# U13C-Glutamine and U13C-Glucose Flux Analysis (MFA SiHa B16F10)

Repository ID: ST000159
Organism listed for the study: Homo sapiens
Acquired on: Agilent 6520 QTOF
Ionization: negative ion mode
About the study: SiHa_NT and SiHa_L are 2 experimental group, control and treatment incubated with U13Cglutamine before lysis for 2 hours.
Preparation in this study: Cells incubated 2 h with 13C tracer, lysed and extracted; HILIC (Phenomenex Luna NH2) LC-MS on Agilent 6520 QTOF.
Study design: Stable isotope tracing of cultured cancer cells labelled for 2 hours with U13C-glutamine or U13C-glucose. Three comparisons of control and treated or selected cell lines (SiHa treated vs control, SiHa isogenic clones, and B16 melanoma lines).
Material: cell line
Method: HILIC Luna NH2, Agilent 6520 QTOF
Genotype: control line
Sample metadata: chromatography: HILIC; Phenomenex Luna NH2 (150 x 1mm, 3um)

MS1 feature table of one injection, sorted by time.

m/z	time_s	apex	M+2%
751.077	487	2.7e3	-
523.028	487	2.4e3	-
250.022	487	2.2e3	-
168.021	487	1.7e3	-
793.043	487	1.6e3	-
896.075	488	2.8e3	-
434.124	488	1.3e3	-
918.057	488	1.0e3	-
330.119	489	1.7e3	-
773.059	489	1.5e3	-
273.000	490	3.4e3	-
646.045	490	2.9e3	-
898.073	490	1.1e3	-
374.035	491	3.1e3	-
909.600	491	3.0e3	-
79.957	491	2.6e3	-
537.004	491	2.4e3	-
259.089	492	1.6e3	-
118.148	492	1.2e3	-
255.009	493	1.1e3	-
877.626	493	1.0e3	-
288.972	494	1.0e3	-
196.027	495	2.9e3	-
140.031	496	1.2e3	-
433.972	498	1.0e3	-
814.550	499	1.1e3	-
846.600	500	1.5e3	-
289.060	500	1.1e3	-
558.988	501	1.2e3	-
582.512	501	1.0e3	-
417.999	503	2.9e3	-
304.059	503	1.3e3	-
328.960	503	1.2e3	-
825.551	505	1.2e3	-
307.108	506	1.1e3	-
746.518	506	1.0e3	-
327.031	507	1.7e3	-
575.495	507	1.2e3	-
286.099	507	1.1e3	-
677.545	508	1.2e3	-
250.037	508	1.1e3	-
183.960	509	2.1e3	-
204.065	509	1.3e3	-
227.196	509	1.1e3	-
824.556	511	1.1e3	-
328.149	512	1.5e3	-
290.062	512	1.1e3	-
574.491	513	2.9e3	-
227.200	513	1.3e3	-
190.043	514	1.2e3	-
582.518	514	1.0e3	-
521.113	515	1.4e3	-
846.589	515	1.2e3	-
204.062	515	1.0e3	-
220.052	516	1.1e3	-
635.207	518	3.0e3	-
576.495	518	1.8e3	-
801.547	518	1.7e3	-
331.096	518	1.4e3	-
316.062	518	1.4e3	-
795.550	519	3.2e3	-
821.567	519	2.7e3	-
823.567	519	1.4e3	-
327.026	520	2.5e3	-
846.578	520	1.3e3	-
445.199	520	1.1e3	-
519.109	521	2.7e3	-
465.161	521	1.2e3	-
682.582	522	2.0e3	-
368.242	522	1.5e3	-
822.564	523	2.4e3	-
263.051	523	1.8e3	-
769.549	523	1.1e3	-
347.089	524	2.0e3	-
797.549	524	1.7e3	-
250.045	524	1.2e3	-
423.094	524	1.1e3	-
750.541	525	2.4e3	-
120.044	525	1.8e3	-
368.244	525	1.4e3	-
157.118	525	1.2e3	-
796.550	527	3.3e3	-
276.049	527	2.0e3	-
684.592	527	1.9e3	-
220.054	527	1.3e3	-
800.543	528	3.6e3	-
171.135	528	1.1e3	-
702.533	529	1.9e3	-
683.583	529	1.0e3	-
751.543	530	1.5e3	-
332.090	530	1.4e3	-
231.131	530	1.1e3	-
680.565	530	1.1e3	-
339.031	531	3.0e3	-
776.550	531	2.1e3	-
391.119	531	1.7e3	-
783.562	531	1.1e3	-
778.561	532	1.7e3	-
178.006	533	1.6e3	-
276.046	533	1.6e3	-
290.061	533	1.3e3	-
520.110	533	1.3e3	-
204.062	534	1.8e3	-
266.148	534	1.1e3	-
289.066	534	1.1e3	-
465.157	535	1.1e3	-
176.006	536	3.4e3	-
768.545	536	2.1e3	-
341.029	536	1.5e3	-
572.485	536	1.1e3	-
208.931	537	2.9e3	-
372.143	537	1.4e3	-
390.124	537	1.4e3	-
271.149	537	1.3e3	-
227.199	537	1.0e3	-
846.552	538	1.2e3	-
727.544	539	2.6e3	-
231.127	539	1.1e3	-
143.101	539	1.0e3	-
285.094	540	2.2e3	-
289.060	540	1.4e3	-
306.068	540	1.0e3	-
826.557	541	1.6e3	-
686.600	541	1.3e3	-
263.049	542	2.6e3	-
754.550	542	2.0e3	-
120.043	542	1.6e3	-
423.091	542	1.2e3	-
252.083	542	1.1e3	-
316.060	543	1.7e3	-
417.071	543	1.7e3	-
804.600	543	1.6e3	-
346.091	543	1.1e3	-
327.025	544	3.1e3	-
636.210	544	1.6e3	-
176.033	544	1.6e3	-
306.063	544	1.1e3	-
217.024	544	1.0e3	-
637.207	545	1.8e3	-
234.075	545	1.4e3	-
271.149	545	1.3e3	-
317.092	545	1.3e3	-
220.061	545	1.2e3	-
730.543	546	1.4e3	-
248.042	547	3.5e3	-
347.088	547	2.9e3	-
332.085	547	1.6e3	-
423.089	547	1.3e3	-
217.107	547	1.1e3	-
183.957	547	1.0e3	-
369.239	548	2.6e3	-
390.120	548	1.6e3	-
178.045	548	1.5e3	-
333.098	548	1.2e3	-
245.092	549	3.1e3	-
191.025	549	1.2e3	-
176.008	550	2.9e3	-
405.140	550	1.6e3	-
326.027	551	1.9e3	-
126.002	551	1.4e3	-
422.109	551	1.3e3	-
343.095	551	1.1e3	-
424.100	551	1.0e3	-
327.030	552	2.8e3	-
304.061	552	2.6e3	-
217.066	552	2.3e3	-
288.064	553	3.1e3	-
368.242	553	1.8e3	-
220.067	553	1.8e3	-
252.083	553	1.4e3	-
391.122	554	1.9e3	-
297.029	554	1.1e3	-
329.091	556	2.9e3	-
330.082	556	2.5e3	-
279.038	556	2.2e3	-
422.102	556	1.6e3	-
130.079	556	1.2e3	-
275.051	556	1.0e3	-
515.271	556	1.0e3	-
276.047	557	2.0e3	-
444.133	557	1.9e3	-
373.122	557	1.5e3	-
846.539	557	1.3e3	-
464.293	557	1.3e3	-
176.040	557	1.2e3	-
283.087	557	1.2e3	-
261.126	557	1.0e3	-
191.030	558	1.5e3	-
262.056	558	1.5e3	-
415.158	558	1.0e3	-
192.059	558	1.0e3	-
519.115	559	1.8e3	-
312.096	559	1.7e3	-
374.135	559	1.2e3	-
423.096	561	1.3e3	-
333.102	562	1.4e3	-
326.031	563	1.5e3	-
793.592	564	2.1e3	-
730.544	564	1.4e3	-
217.111	564	1.4e3	-
290.067	564	1.3e3	-
227.199	564	1.1e3	-
132.010	565	3.2e3	-
332.082	565	2.0e3	-
307.106	565	1.2e3	-
405.148	566	1.8e3	-
271.154	566	1.5e3	-
266.148	567	1.1e3	-
222.042	567	1.0e3	-
846.526	568	1.5e3	-
557.196	568	1.2e3	-
187.105	569	1.6e3	-
286.918	569	1.0e3	-
810.556	570	1.3e3	-
464.299	571	1.7e3	-
420.145	571	1.1e3	-
317.091	572	1.6e3	-
111.054	572	1.1e3	-
346.094	572	1.1e3	-
309.079	573	2.3e3	-
130.058	573	1.3e3	-
374.131	573	1.2e3	-
195.036	573	1.1e3	-
143.044	574	2.9e3	-
316.064	574	2.0e3	-
120.039	574	1.7e3	-
180.065	574	1.6e3	-
846.539	574	1.4e3	-
331.919	574	1.2e3	-
817.610	575	2.0e3	-
809.569	575	1.8e3	-
281.036	575	1.1e3	-
370.240	575	1.1e3	-
365.027	575	1.0e3	-
232.922	576	2.0e3	-
285.098	576	1.9e3	-
329.093	577	3.5e3	-
263.052	577	2.6e3	-
327.032	577	2.0e3	-
191.033	577	1.5e3	-
431.174	577	1.2e3	-
420.140	577	1.1e3	-
380.904	577	1.1e3	-
375.129	577	1.0e3	-
982.994	578	3.4e3	-
331.916	578	1.9e3	-
276.930	578	1.7e3	-
513.154	578	1.3e3	-
329.144	578	1.3e3	-
284.055	578	1.1e3	-
275.053	578	1.1e3	-
246.058	578	1.0e3	-
257.923	579	2.9e3	-
279.039	579	2.2e3	-
390.126	579	1.9e3	-
332.077	579	1.9e3	-
272.983	579	1.4e3	-
278.111	579	1.3e3	-
855.976	579	1.2e3	-
501.101	579	1.1e3	-
297.027	579	1.1e3	-
210.930	580	2.2e3	-
822.578	580	1.3e3	-
311.907	580	1.1e3	-
782.564	581	3.8e3	18
260.917	581	1.6e3	-
846.553	581	1.4e3	-
405.132	581	1.1e3	-
315.110	581	1.0e3	-
311.911	581	1.0e3	-
465.162	581	1.0e3	-
388.129	582	3.0e3	-
332.914	582	2.7e3	-
198.952	582	2.6e3	-
327.026	582	1.6e3	-
364.121	582	1.4e3	-
756.552	582	1.4e3	-
329.920	582	1.3e3	-
415.165	582	1.1e3	-
259.919	583	2.1e3	-
336.895	583	1.5e3	-
781.569	584	3.5e3	-
328.149	584	3.2e3	-
806.586	584	2.2e3	-
317.095	584	1.6e3	-
222.114	584	1.4e3	-
374.137	584	1.2e3	-
796.552	585	2.3e3	-
395.968	585	2.1e3	-
286.929	585	1.5e3	-
217.114	586	1.8e3	-
311.092	586	1.7e3	-
392.959	586	1.7e3	-
444.138	586	1.7e3	-
195.037	586	1.7e3	-
372.136	586	1.5e3	-
346.094	586	1.2e3	-
313.095	586	1.1e3	-
220.076	587	1.9e3	-
269.978	587	1.4e3	-
173.091	587	1.3e3	-
326.035	587	1.1e3	-
226.966	587	1.0e3	-
766.521	587	1.0e3	-
248.045	588	2.5e3	-
326.105	588	1.6e3	-
394.971	588	1.4e3	-
416.067	588	1.2e3	-
315.114	588	1.0e3	-
808.566	589	3.3e3	-
289.948	589	2.2e3	-
286.932	589	2.0e3	-
422.107	589	1.7e3	-
192.997	589	1.7e3	-
130.058	589	1.6e3	-
323.094	589	1.5e3	-
229.977	589	1.5e3	-
405.972	590	2.2e3	-
289.945	590	2.0e3	-
524.296	590	1.6e3	-
280.081	590	1.5e3	-
470.252	590	1.3e3	-
180.053	590	1.3e3	-
304.945	590	1.2e3	-
238.066	590	1.1e3	-
117.034	591	3.7e3	-
283.091	591	3.7e3	-
296.045	591	3.6e3	-
272.987	591	2.2e3	-
225.083	591	2.1e3	-
311.088	591	2.0e3	-
308.101	591	1.5e3	-
408.982	591	1.4e3	-
340.097	591	1.3e3	-
283.988	591	1.3e3	-
297.044	591	1.1e3	-
282.081	592	3.3e3	-
236.058	592	2.1e3	-
196.009	592	1.9e3	-
229.031	592	1.6e3	-
300.992	592	1.4e3	-
253.050	592	1.3e3	-
135.044	592	1.3e3	-
306.008	592	1.2e3	-
142.050	592	1.0e3	-
241.065	592	9.9e2	-
279.063	593	3.1e3	-
114.024	593	2.3e3	-
294.079	593	1.6e3	-
252.087	593	1.5e3	-
334.063	593	1.3e3	-
89.025	593	1.1e3	-
304.072	594	2.1e3	-
291.097	594	1.5e3	-
337.087	594	1.3e3	-
1013.035	595	2.4e3	-
1010.028	595	2.0e3	-
130.052	595	2.0e3	-
116.034	595	1.7e3	-
307.006	595	1.1e3	-
92.034	596	1.4e3	-
422.102	597	2.2e3	-
408.078	597	1.9e3	-
195.054	597	1.8e3	-
149.054	597	1.7e3	-
291.997	598	3.9e3	-
408.082	598	1.9e3	-
334.056	598	1.5e3	-
419.091	598	1.5e3	-
288.985	599	3.0e3	-
174.023	599	1.4e3	-
129.019	599	1.2e3	-
319.131	600	2.7e3	-
423.103	600	1.8e3	-
290.999	600	1.2e3	-
420.099	600	1.1e3	-
316.120	601	2.4e3	-
304.067	601	2.2e3	-
161.994	601	1.7e3	-
446.146	601	1.3e3	-
318.131	601	1.2e3	-
217.032	603	2.3e3	-
208.070	603	1.5e3	-
130.085	603	1.4e3	-
278.069	603	1.0e3	-
332.062	604	3.4e3	-
226.088	604	2.7e3	-
439.166	604	1.9e3	-
558.360	604	1.2e3	-
180.064	604	1.0e3	-
261.058	605	1.7e3	-
278.064	605	1.2e3	-
465.171	606	1.7e3	-
227.201	606	1.4e3	-
143.107	606	1.2e3	-
276.061	607	2.7e3	-
452.176	608	2.8e3	-
805.611	608	1.6e3	-
216.082	609	3.5e3	-
400.055	609	2.6e3	-
